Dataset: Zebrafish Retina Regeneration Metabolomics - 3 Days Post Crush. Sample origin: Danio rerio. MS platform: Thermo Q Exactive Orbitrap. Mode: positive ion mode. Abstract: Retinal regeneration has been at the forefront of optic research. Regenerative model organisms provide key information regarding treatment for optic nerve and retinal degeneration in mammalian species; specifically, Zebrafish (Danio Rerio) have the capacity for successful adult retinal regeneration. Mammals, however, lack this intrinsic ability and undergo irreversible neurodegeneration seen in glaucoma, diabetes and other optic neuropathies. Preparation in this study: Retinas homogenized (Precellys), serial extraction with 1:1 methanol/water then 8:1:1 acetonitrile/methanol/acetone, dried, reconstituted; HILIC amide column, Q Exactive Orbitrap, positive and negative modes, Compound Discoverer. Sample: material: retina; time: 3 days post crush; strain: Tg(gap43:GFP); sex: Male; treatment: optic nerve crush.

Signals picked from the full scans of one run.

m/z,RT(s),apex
440.177,424,2.4e5
659.138,424,2.1e5
242.105,424,1.5e5
172.072,425,1.2e6
352.055,425,4.0e5
305.228,425,2.8e5
255.145,425,2.3e5
524.068,425,2.0e5
76.040,425,1.3e5
218.113,426,2.0e6
114.066,426,1.2e6
228.171,426,2.8e5
365.218,426,2.7e5
189.087,426,1.7e5
366.134,426,1.3e5
207.097,427,1.9e6
275.135,427,5.6e5
389.178,427,3.6e5
656.138,427,3.2e5
261.144,427,2.5e5
678.120,427,1.7e5
231.026,427,1.7e5
170.100,427,1.6e5
325.106,427,1.4e5
229.079,427,1.3e5
409.219,427,1.2e5
270.100,428,1.6e6
338.182,428,5.5e5
696.117,428,2.3e5
718.099,428,1.6e5
180.087,428,1.5e5
137.046,429,2.6e6
204.098,429,8.5e5
205.082,429,5.3e5
697.101,429,2.6e5
719.083,429,1.9e5
319.140,429,1.6e5
147.022,429,1.6e5
227.064,429,1.4e5
265.085,430,1.7e6
